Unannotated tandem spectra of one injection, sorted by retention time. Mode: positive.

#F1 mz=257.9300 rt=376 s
idx|m/z|Rel. Int.
1|84.1200|5
2|97.1074|6
3|115.8468|11
4|118.0936|6
5|131.0841|19
6|138.0293|8
7|154.1295|7
8|163.0221|7
9|171.2094|8
10|181.1183|7
11|184.1485|12
12|196.8971|7
13|199.1995|11
14|200.2575|5
15|201.0950|16
16|214.1083|3
17|222.1591|9
18|223.7787|9
19|224.8350|12
20|229.2268|10
21|239.2569|50
22|240.1783|100
23|241.2637|98

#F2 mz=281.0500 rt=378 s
idx|m/z|Rel. Int.
1|111.1145|6
2|123.1326|7
3|138.9890|6
4|149.0827|10
5|149.9803|11
6|151.0988|12
7|165.0820|8
8|167.0414|9
9|169.0778|5
10|177.0479|7
11|183.1561|8
12|193.0668|6
13|197.0558|5
14|203.1423|7
15|205.1482|23
16|206.0490|18
17|207.1384|90
18|219.1775|7
19|221.1962|8
20|222.1633|6
21|223.1096|6
22|224.0717|6
23|235.2278|20
24|239.2199|7
25|243.9525|6
26|245.2297|19
27|263.1733|100
28|267.0882|7

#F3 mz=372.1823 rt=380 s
idx|m/z|Rel. Int.
1|354.3341|4
2|355.1083|8
3|356.0992|100

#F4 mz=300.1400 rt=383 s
idx|m/z|Rel. Int.
1|105.9712|6
2|112.1540|5
3|123.1483|16
4|127.0241|8
5|133.1070|3
6|141.0839|7
7|151.1164|14
8|164.9684|6
9|168.0211|11
10|168.9449|5
11|171.0414|6
12|176.2102|11
13|212.1737|17
14|215.0326|19
15|224.0584|9
16|229.0943|14
17|236.2009|8
18|239.9591|13
19|241.1137|12
20|243.1001|6
21|254.1750|19
22|265.2988|12
23|282.2214|81
24|283.1252|100
25|284.0924|100

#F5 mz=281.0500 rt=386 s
idx|m/z|Rel. Int.
1|57.0844|4
2|123.0343|8
3|137.0969|5
4|149.1321|13
5|150.0492|14
6|150.9626|28
7|169.1317|5
8|177.2263|3
9|193.0273|7
10|195.1696|10
11|202.1005|6
12|205.1367|23
13|206.0802|26
14|207.0265|73
15|207.7540|5
16|217.2009|4
17|225.2533|3
18|235.1444|13
19|239.1170|10
20|245.1995|20
21|253.2796|9
22|263.1606|100
23|264.1815|11
24|267.0756|8

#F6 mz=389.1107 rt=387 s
idx|m/z|Rel. Int.
1|91.0360|6
2|100.0196|6
3|120.8668|6
4|197.0069|7
5|252.9991|7
6|261.3167|23
7|269.1885|8
8|277.2211|7
9|287.1652|6
10|291.1469|7
11|296.2063|6
12|296.9639|13
13|301.3049|11
14|307.2915|6
15|313.3615|8
16|329.1538|24
17|330.2751|8
18|331.1922|28
19|343.2875|9
20|345.0847|14
21|346.0916|8
22|355.3110|16
23|358.9409|8
24|361.2815|10
25|371.1747|100
26|372.1547|94
27|375.2464|8
28|380.9196|12

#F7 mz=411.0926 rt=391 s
idx|m/z|Rel. Int.
1|97.0406|6
2|123.0558|7
3|183.0611|5
4|211.0399|4
5|223.1210|5
6|267.0783|7
7|275.0214|4
8|279.0963|6
9|293.1275|8
10|295.1259|6
11|296.9352|4
12|325.9591|4
13|329.2115|5
14|333.2036|4
15|335.1743|8
16|350.4116|8
17|351.1710|55
18|352.2489|7
19|353.2348|10
20|365.1680|7
21|369.1384|20
22|374.6864|6
23|375.2864|14
24|392.1054|11
25|393.1209|72
26|394.1829|8
27|402.7153|10
28|411.0929|100

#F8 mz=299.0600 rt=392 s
idx|m/z|Rel. Int.
1|99.0601|5
2|101.0508|7
3|134.9608|7
4|137.0260|5
5|153.0063|8
6|194.9965|10
7|199.0315|30
8|201.1781|4
9|203.1651|7
10|204.0102|8
11|209.0310|6
12|210.9906|11
13|214.8985|8
14|239.0763|41
15|240.0610|6
16|240.7763|8
17|243.0984|14
18|253.1091|22
19|255.0729|4
20|257.0003|7
21|263.2747|24
22|267.2224|13
23|268.0062|4
24|271.1964|13
25|280.0745|6
26|281.1589|100
27|282.1084|16
28|283.0209|100

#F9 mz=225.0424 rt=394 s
idx|m/z|Rel. Int.
1|109.0946|8
2|110.9992|10
3|113.0910|4
4|116.9167|6
5|119.1103|5
6|123.1277|7
7|124.0389|4
8|125.1051|7
9|126.1663|3
10|133.0852|3
11|137.1277|10
12|139.1592|4
13|155.1694|8
14|165.1513|26
15|167.1392|6
16|169.0495|6
17|179.1897|12
18|181.1668|5
19|183.2335|17
20|189.0471|13
21|207.2395|100
22|208.1129|13
23|209.1428|18
24|210.9803|7

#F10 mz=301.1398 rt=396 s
idx|m/z|Rel. Int.
1|240.2315|100
2|241.1465|4
3|283.1749|5

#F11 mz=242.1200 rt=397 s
idx|m/z|Rel. Int.
1|81.0824|7
2|98.0305|12
3|100.9981|34
4|116.1036|6
5|120.9913|4
6|122.0501|6
7|137.1022|19
8|140.0845|8
9|142.0859|4
10|151.0069|13
11|152.9732|8
12|154.1056|6
13|164.0550|19
14|166.1762|4
15|179.0166|3
16|182.1329|49
17|184.0356|15
18|196.1605|64
19|197.0891|21
20|198.1328|29
21|200.1773|41
22|200.9950|10
23|206.2075|42
24|213.0454|25
25|214.2111|24
26|224.0775|100
27|224.9655|58
28|226.0126|5

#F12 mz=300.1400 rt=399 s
idx|m/z|Rel. Int.
1|96.9530|3
2|106.0907|4
3|114.0043|12
4|115.0306|12
5|129.9408|4
6|138.9932|6
7|147.1173|9
8|171.2119|3
9|199.0142|18
10|200.0382|3
11|240.2062|20
12|241.0262|4
13|245.1074|8
14|254.2939|14
15|258.1445|4
16|259.0012|10
17|263.1108|4
18|280.8009|10
19|282.1079|100
20|283.2715|59
21|284.2106|17

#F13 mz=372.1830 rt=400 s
idx|m/z|Rel. Int.
1|133.0209|1
2|154.1877|1
3|186.0587|4
4|191.1342|1
5|228.2248|1
6|250.1193|2
7|253.1779|1
8|255.2043|2
9|260.2657|2
10|267.0587|1
11|269.2823|5
12|271.2809|3
13|284.2610|1
14|287.1765|2
15|294.9850|1
16|310.3597|1
17|312.0947|4
18|313.1510|4
19|314.2009|2
20|325.3021|2
21|328.3414|1
22|329.9481|2
23|337.2799|3
24|354.2835|14
25|355.1829|13
26|356.0692|9
27|356.9279|2
28|372.1875|100

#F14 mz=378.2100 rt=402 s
idx|m/z|Rel. Int.
1|97.0639|44
2|100.0203|29
3|103.0759|32
4|109.1020|39
5|115.0758|34
6|123.0801|41
7|172.1323|36
8|196.1234|42
9|206.9535|45
10|242.0289|43
11|245.1740|32
12|262.0460|100
13|279.0524|79
14|280.0535|71
15|360.2952|51

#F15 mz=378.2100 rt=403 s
idx|m/z|Rel. Int.
1|97.0612|16
2|99.0670|18
3|113.0495|16
4|115.0487|22
5|123.0356|38
6|124.0206|14
7|136.9778|16
8|139.0875|13
9|139.9236|13
10|141.0445|28
11|173.0583|27
12|241.0505|12
13|246.1089|26
14|248.3131|17
15|292.8661|40
16|294.0540|16
17|318.2962|22
18|319.0451|20
19|321.1562|11
20|328.2524|20
21|332.3343|13
22|334.2575|31
23|336.1735|23
24|337.1193|48
25|342.2990|25
26|355.1240|25
27|360.1714|100
28|361.1588|53

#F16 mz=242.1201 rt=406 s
idx|m/z|Rel. Int.
1|74.0493|5
2|98.1287|14
3|114.0564|7
4|123.0095|15
5|135.9370|3
6|138.9352|6
7|143.0320|7
8|154.0261|4
9|165.1579|6
10|169.1484|9
11|178.0019|6
12|182.1501|79
13|183.1374|9
14|184.1217|19
15|195.1699|3
16|196.1003|28
17|199.9144|28
18|201.0248|4
19|206.2373|21
20|207.1671|9
21|214.0920|8
22|224.0360|100
23|225.1319|34
24|226.0997|7

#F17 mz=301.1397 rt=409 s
idx|m/z|Rel. Int.
1|240.2737|100
2|241.1489|5

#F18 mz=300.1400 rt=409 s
idx|m/z|Rel. Int.
1|112.1261|13
2|122.0433|5
3|122.9588|8
4|124.0554|9
5|139.9938|5
6|149.1119|23
7|156.0471|11
8|165.1053|10
9|168.0078|6
10|169.2047|11
11|182.0237|6
12|186.1013|16
13|188.0169|6
14|195.1828|8
15|197.9733|21
16|200.1264|24
17|207.2252|34
18|210.1128|12
19|228.9000|5
20|240.0627|48
21|242.0021|17
22|245.1592|14
23|249.2040|18
24|254.2801|17
25|258.1303|18
26|268.1926|15
27|282.1502|81
28|283.2381|100

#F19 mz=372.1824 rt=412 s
idx|m/z|Rel. Int.
1|99.1217|12
2|166.0850|10
3|224.0194|14
4|239.2542|9
5|241.2009|11
6|248.1823|16
7|265.3194|9
8|267.2959|10
9|269.0204|55
10|284.3191|12
11|287.2559|25
12|295.2848|20
13|300.3227|13
14|312.2515|17
15|313.0052|9
16|314.1399|16
17|315.2327|12
18|317.6630|12
19|326.3336|23
20|328.3749|18
21|329.8899|14
22|337.2219|28
23|351.9051|16
24|354.1187|100
25|355.1976|100
26|356.0551|52
27|356.9851|23
28|363.2157|15

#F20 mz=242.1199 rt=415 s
idx|m/z|Rel. Int.
1|83.0391|7
2|109.1405|7
3|115.9992|4
4|126.1125|9
5|126.9460|4
6|130.0395|21
7|135.1030|3
8|148.1256|11
9|149.0602|8
10|165.9997|9
11|170.1246|4
12|178.1498|13
13|182.0680|59
14|183.9519|12
15|185.0709|3
16|196.1833|11
17|200.1335|24
18|206.2316|19
19|210.1525|8
20|214.2232|23
21|223.1723|5
22|224.1028|100
23|225.1262|30

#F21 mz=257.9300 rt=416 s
idx|m/z|Rel. Int.
1|96.0734|7
2|109.0718|3
3|112.1330|9
4|116.0863|5
5|129.0648|7
6|130.1045|3
7|134.9960|3
8|144.1156|5
9|165.0099|21
10|168.1619|3
11|182.2101|5
12|187.1710|5
13|194.0779|3
14|195.0848|5
15|198.0626|12
16|199.8976|5
17|201.1611|3
18|210.9421|4
19|212.2278|15
20|213.2245|12
21|215.1199|17
22|222.0450|10
23|229.1029|11
24|230.2892|13
25|239.1418|46
26|240.2251|66
27|241.1368|100
28|242.2347|6

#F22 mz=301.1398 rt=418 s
idx|m/z|Rel. Int.
1|240.2800|100
2|241.2548|5
3|244.8630|3
4|283.2847|6

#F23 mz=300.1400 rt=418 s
idx|m/z|Rel. Int.
1|87.1122|7
2|93.0345|9
3|98.1106|5
4|123.0540|7
5|127.0308|10
6|140.8175|5
7|152.0742|13
8|156.1056|4
9|156.9700|10
10|158.9797|8
11|160.1910|7
12|168.1281|47
13|181.1706|6
14|184.1003|8
15|188.0928|25
16|197.0363|6
17|209.1685|3
18|215.1779|20
19|226.0981|4
20|227.0851|18
21|240.0805|46
22|245.1803|12
23|257.1024|27
24|264.1383|6
25|268.2571|16
26|270.9068|5
27|282.1155|64
28|283.2779|100

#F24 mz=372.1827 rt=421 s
idx|m/z|Rel. Int.
1|146.9482|8
2|169.1608|6
3|186.1055|8
4|187.1456|9
5|197.0052|7
6|213.0865|6
7|240.2505|6
8|242.0831|6
9|249.2118|6
10|255.2666|6
11|259.2046|6
12|260.1941|11
13|265.3058|10
14|280.1998|5
15|283.1907|11
16|287.0544|15
17|295.1640|10
18|296.2990|7
19|309.2048|5
20|312.1913|8
21|327.1965|7
22|330.1414|13
23|331.3230|23
24|344.1785|13
25|354.0795|30
26|355.2814|100
27|356.1953|25
28|357.8214|8

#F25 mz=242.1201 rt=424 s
idx|m/z|Rel. Int.
1|109.1185|7
2|125.1178|7
3|126.0083|4
4|127.9709|4
5|136.1035|6
6|151.1828|5
7|159.1405|22
8|169.1997|3
9|182.1789|68
10|183.0763|18
11|184.0344|16
12|197.8932|24
13|200.0762|4
14|214.1203|13
15|220.7546|7
16|224.1586|93
17|225.0586|100

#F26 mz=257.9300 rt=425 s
idx|m/z|Rel. Int.
1|96.0572|6
2|113.0711|8
3|124.9954|4
4|138.1431|5
5|139.1370|7
6|140.0642|4
7|163.0172|6
8|164.1518|19
9|170.0000|4
10|174.0475|3
11|184.1421|4
12|185.1265|10
13|197.9246|11
14|198.9232|3
15|201.0342|15
16|213.0771|4
17|216.0764|5
18|224.1573|6
19|227.2660|11
20|230.1974|4
21|239.1858|16
22|240.0714|51
23|241.1033|100

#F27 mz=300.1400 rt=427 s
idx|m/z|Rel. Int.
1|100.1219|4
2|122.1135|4
3|126.1489|11
4|127.9883|7
5|130.0945|5
6|145.0932|3
7|164.1910|8
8|168.1908|11
9|188.1744|3
10|195.1756|5
11|201.1737|5
12|205.0720|14
13|207.1098|4
14|218.0969|6
15|228.9606|8
16|238.2329|7
17|239.2541|13
18|240.2448|23
19|241.0962|5
20|244.2935|7
21|259.2799|7
22|266.2230|3
23|272.3069|3
24|282.3403|50
25|283.2422|100
26|291.6967|7

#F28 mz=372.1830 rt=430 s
idx|m/z|Rel. Int.
1|87.9638|10
2|92.9903|10
3|103.0582|7
4|129.0024|8
5|147.1699|7
6|198.1473|8
7|240.1479|8
8|247.2337|7
9|249.0291|11
10|255.2611|7
11|268.1979|10
12|269.2333|26
13|273.2175|8
14|273.9237|12
15|284.1660|8
16|287.0232|27
17|312.1326|20
18|313.2908|10
19|314.1922|16
20|315.1354|9
21|329.9485|19
22|337.3106|14
23|341.1712|7
24|353.0668|7
25|354.1781|56
26|355.1848|100
27|356.1238|28
28|356.8706|8

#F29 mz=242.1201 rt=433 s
idx|m/z|Rel. Int.
1|72.0739|6
2|80.0393|10
3|109.1148|6
4|122.9708|9
5|126.0695|8
6|128.0573|11
7|130.1539|5
8|130.8898|13
9|139.0628|14
10|147.0845|14
11|150.1341|10
12|166.1749|9
13|169.1027|13
14|182.1111|91
15|186.0965|19
16|192.1482|5
17|194.0576|6
18|197.2287|7
19|198.1874|8
20|200.0638|31
21|205.1762|17
22|206.0998|7
23|208.1476|5
24|213.9097|18
25|222.1347|5
26|224.0884|100
27|225.1612|82
28|227.1270|4

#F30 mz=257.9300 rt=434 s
idx|m/z|Rel. Int.
1|100.1001|8
2|104.0789|5
3|107.0794|6
4|123.1149|15
5|130.9633|11
6|160.9999|6
7|167.0156|5
8|168.0651|3
9|169.9903|6
10|171.0097|7
11|184.0970|7
12|187.1523|3
13|194.2195|5
14|197.1029|39
15|198.0188|6
16|198.9402|12
17|212.1524|8
18|213.1667|6
19|214.9997|8
20|216.1157|24
21|217.1884|7
22|222.9257|8
23|228.8931|5
24|229.9112|6
25|239.2636|48
26|240.2095|74
27|241.2094|100

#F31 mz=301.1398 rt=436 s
idx|m/z|Rel. Int.
1|240.2725|100

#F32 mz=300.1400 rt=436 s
idx|m/z|Rel. Int.
1|100.0798|21
2|122.9356|5
3|140.9889|22
4|142.0219|3
5|165.0511|37
6|165.9741|9
7|168.0974|7
8|175.1745|12
9|182.0096|5
10|203.1364|6
11|208.1613|5
12|211.0857|17
13|212.2465|5
14|226.2489|3
15|232.2310|4
16|240.0087|32
17|257.1263|16
18|259.2201|29
19|265.3014|7
20|280.6874|7
21|282.0733|85
22|283.1451|100
23|284.1891|15

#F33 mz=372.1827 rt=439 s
idx|m/z|Rel. Int.
1|238.1075|3
2|240.0767|3
3|258.8524|4
4|260.2133|4
5|269.2246|4
6|310.9609|3
7|312.2663|6
8|313.0924|3
9|314.1014|4
10|329.8192|10
11|337.1877|4
12|354.0311|17
13|355.1019|20
14|355.9890|100

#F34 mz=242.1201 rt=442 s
idx|m/z|Rel. Int.
1|95.0968|13
2|98.0493|5
3|126.0682|11
4|128.0860|5
5|130.1509|4
6|140.1599|9
7|141.8941|8
8|150.1654|7
9|151.0975|6
10|153.8056|33
11|160.9346|4
12|164.0922|6
13|168.0018|9
14|169.1723|15
15|174.1055|4
16|182.1412|54
17|183.1042|51
18|184.1125|8
19|193.0766|5
20|196.0741|20
21|197.1078|19
22|201.0810|4
23|206.1754|14
24|207.1576|9
25|212.0972|8
26|221.0301|3
27|224.1424|100
28|225.1819|60

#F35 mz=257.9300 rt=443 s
idx|m/z|Rel. Int.
1|103.1016|14
2|123.1485|6
3|141.1110|3
4|147.1180|9
5|149.1075|3
6|157.9811|9
7|159.0126|9
8|163.9579|5
9|171.1021|22
10|173.0927|3
11|180.0520|3
12|182.9377|5
13|185.0822|3
14|194.1231|7
15|199.1678|6
16|211.0074|11
17|213.1534|4
18|214.9852|14
19|219.1060|3
20|222.2816|7
21|223.0904|3
22|225.8291|10
23|230.2441|13
24|235.2833|7
25|239.1420|17
26|240.2115|81
27|241.0179|100

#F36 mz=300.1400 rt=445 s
idx|m/z|Rel. Int.
1|96.8544|5
2|122.8884|7
3|127.0977|8
4|155.1642|4
5|161.0991|6
6|164.8038|8
7|168.0762|6
8|169.9875|9
9|171.0724|3
10|173.1437|5
11|186.0038|10
12|198.8361|7
13|214.8465|9
14|238.1743|9
15|239.1027|19
16|240.0977|28
17|244.9886|23
18|263.9981|4
19|265.2636|41
20|268.3052|4
21|282.1353|27
22|283.1959|100
23|283.8521|26
24|286.2149|6

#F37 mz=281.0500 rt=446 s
idx|m/z|Rel. Int.
1|97.0176|8
2|99.0478|5
3|105.0209|3
4|111.1212|3
5|121.0691|3
6|123.0699|7
7|127.0519|4
8|137.0616|4
9|139.0429|8
10|145.1209|3
11|149.0101|7
12|150.1331|5
13|150.9653|15
14|152.0543|4
15|155.0933|3
16|197.0609|7
17|206.0829|27
18|207.0223|71
19|221.1695|13
20|223.1062|8
21|227.2398|3
22|235.1658|17
23|239.2005|6
24|245.1169|20
25|253.2813|5
26|263.1389|100
27|264.0859|12

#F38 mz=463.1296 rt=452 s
idx|m/z|Rel. Int.
1|103.9153|8
2|109.1008|10
3|118.9903|7
4|128.9534|25
5|142.9479|31
6|164.9206|26
7|201.1255|7
8|223.7868|8
9|343.1306|100

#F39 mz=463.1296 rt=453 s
idx|m/z|Rel. Int.
1|128.8944|5
2|165.0219|8
3|276.9962|5
4|293.0848|5
5|295.1636|5
6|309.1292|5
7|319.2831|6
8|327.1255|10
9|343.1417|15
10|361.0534|9
11|375.4136|10
12|377.9706|9
13|379.0225|7
14|383.1692|5
15|399.4502|10
16|403.1351|29
17|404.2940|4
18|405.1523|22
19|417.1181|15
20|420.4896|5
21|421.2278|7
22|427.1981|12
23|428.1670|6
24|444.4212|24
25|445.2532|100
26|446.1657|24
27|454.1712|5
28|454.9669|10

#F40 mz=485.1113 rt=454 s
idx|m/z|Rel. Int.
1|179.0551|5
2|209.0370|5
3|297.0786|5
4|302.1171|12
5|325.2136|8
6|333.2674|5
7|339.1504|5
8|341.1713|7
9|353.1529|9
10|355.1719|9
11|359.2003|17
12|365.0866|7
13|369.1432|7
14|370.9867|6
15|374.3571|5
16|385.2673|8
17|399.9758|8
18|400.9890|19
19|424.9585|31
20|427.1091|20
21|439.2767|5
22|443.0977|9
23|449.2532|14
24|458.9834|7
25|467.0937|100
26|468.2633|19
27|475.9299|7
28|477.0407|9

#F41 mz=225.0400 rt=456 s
idx|m/z|Rel. Int.
1|79.0238|4
2|107.0846|3
3|119.1077|3
4|123.1507|4
5|125.0109|12
6|137.1363|7
7|166.0869|4
8|167.2178|10
9|169.1373|3
10|179.1048|13
11|183.0478|11
12|189.1037|8
13|193.0887|4
14|197.1971|9
15|207.0241|100
16|208.0135|9
17|209.0553|13

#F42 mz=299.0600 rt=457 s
idx|m/z|Rel. Int.
1|105.8927|6
2|155.1017|17
3|167.1881|11
4|171.1720|6
5|175.1669|17
6|187.0516|7
7|193.1366|10
8|197.0805|7
9|199.0304|21
10|211.1757|15
11|221.0795|11
12|225.1790|21
13|227.0153|9
14|229.2722|9
15|239.2237|35
16|240.3047|12
17|241.1579|8
18|243.1071|8
19|251.2420|10
20|253.1121|42
21|257.1839|24
22|263.2069|23
23|265.1902|12
24|267.2052|10
25|268.9471|9
26|281.2882|100
27|282.1528|7
28|283.3314|14

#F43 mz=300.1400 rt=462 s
idx|m/z|Rel. Int.
1|101.0153|24
2|106.0214|11
3|114.0129|17
4|123.0161|9
5|124.0045|16
6|131.1275|9
7|141.1227|19
8|153.0583|70
9|164.9597|100
10|167.1794|32
11|205.0179|12
12|207.8448|21
13|218.2329|25
14|237.1035|10
15|240.0886|91
16|242.0640|19
17|244.9138|45
18|254.1059|16
19|257.9552|10
20|259.0653|15
21|264.2892|39
22|267.2018|10
23|271.1703|7
24|272.0213|44
25|278.7852|16
26|282.2338|83
27|283.1562|82
28|284.0684|7

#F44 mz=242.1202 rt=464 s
idx|m/z|Rel. Int.
1|70.0936|4
2|81.0758|9
3|100.1044|8
4|122.9479|8
5|128.0505|4
6|135.1554|11
7|139.0654|8
8|142.1516|4
9|159.1405|11
10|161.0365|9
11|169.0975|18
12|170.0903|12
13|179.0570|16
14|181.9366|79
15|183.2158|8
16|185.2154|4
17|194.1476|6
18|196.1559|15
19|197.1834|6
20|200.2403|35
21|201.1002|7
22|202.2531|4
23|207.2637|23
24|214.1288|10
25|222.1136|7
26|224.2237|100
27|225.2240|35
28|228.1958|9

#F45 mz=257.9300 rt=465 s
idx|m/z|Rel. Int.
1|109.1501|8
2|114.1000|6
3|124.9440|6
4|137.0275|8
5|141.1479|4
6|148.1503|4
7|149.1186|3
8|160.9370|5
9|168.0841|5
10|169.1907|4
11|176.2044|12
12|186.8802|3
13|198.2037|4
14|211.2114|3
15|215.1504|6
16|216.0581|12
17|222.2276|8
18|230.2772|4
19|240.1620|45
20|241.1977|100

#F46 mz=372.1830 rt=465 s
idx|m/z|Rel. Int.
1|186.0577|1
2|330.8447|1
3|372.1831|100

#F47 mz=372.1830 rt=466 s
idx|m/z|Rel. Int.
1|85.0288|5
2|123.0388|5
3|129.0175|5
4|186.2365|5
5|207.2045|4
6|259.2945|4
7|260.1989|6
8|269.2863|5
9|274.9972|3
10|277.8896|3
11|279.0958|3
12|283.3092|8
13|287.0320|10
14|302.3180|3
15|305.2100|4
16|309.1491|4
17|312.1876|9
18|313.1813|7
19|327.2157|5
20|329.8823|6
21|344.1588|4
22|354.2672|17
23|355.2431|29
24|356.0876|100
25|356.9395|6

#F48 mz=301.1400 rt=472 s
idx|m/z|Rel. Int.
1|240.1965|100
2|240.8298|5
3|259.2385|3
4|283.1859|17

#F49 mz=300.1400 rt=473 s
idx|m/z|Rel. Int.
1|93.0210|4
2|97.0027|8
3|106.0390|3
4|123.9932|6
5|148.0171|5
6|152.0411|5
7|166.1696|4
8|180.1599|9
9|198.9648|4
10|200.0788|15
11|206.0093|4
12|210.1116|4
13|212.2119|9
14|225.0669|4
15|230.0358|11
16|237.0191|7
17|239.9849|23
18|241.2176|6
19|255.2188|5
20|256.0144|9
21|264.2512|33
22|266.0952|8
23|270.7434|4
24|272.2310|4
25|277.0094|8
26|282.0905|73
27|283.1893|100
28|283.9432|9

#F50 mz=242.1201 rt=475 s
idx|m/z|Rel. Int.
1|81.0243|6
2|85.1043|4
3|97.9982|3
4|113.0142|18
5|113.9978|4
6|116.0503|4
7|125.0828|4
8|130.1079|8
9|143.1074|6
10|154.0708|8
11|157.1659|4
12|160.0859|7
13|163.9493|13
14|171.1548|8
15|182.0563|67
16|183.0242|11
17|185.0634|4
18|195.0629|5
19|196.0606|10
20|199.1663|14
21|207.1353|6
22|208.8734|10
23|210.9602|3
24|214.1776|16
25|224.0720|100
26|225.1807|44

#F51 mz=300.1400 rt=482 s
idx|m/z|Rel. Int.
1|86.1029|6
2|114.0909|20
3|122.0846|7
4|152.0441|4
5|163.0305|8
6|164.9368|6
7|166.0694|5
8|167.0616|6
9|168.1118|14
10|172.0502|5
11|176.0198|5
12|192.1172|8
13|221.7546|5
14|226.2873|7
15|230.2333|9
16|236.1934|40
17|237.1108|6
18|240.0881|19
19|241.0963|15
20|242.1079|5
21|246.2732|14
22|247.0186|4
23|253.1187|4
24|254.0421|18
25|257.9842|8
26|264.1399|12
27|282.1713|65
28|283.1474|100

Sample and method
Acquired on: LTQ Velos ETD
Study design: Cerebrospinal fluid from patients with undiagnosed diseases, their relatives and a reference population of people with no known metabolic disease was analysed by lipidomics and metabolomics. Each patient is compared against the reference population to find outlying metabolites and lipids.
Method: LC-MS/MS lipidomics, positive mode
Run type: blank
Title: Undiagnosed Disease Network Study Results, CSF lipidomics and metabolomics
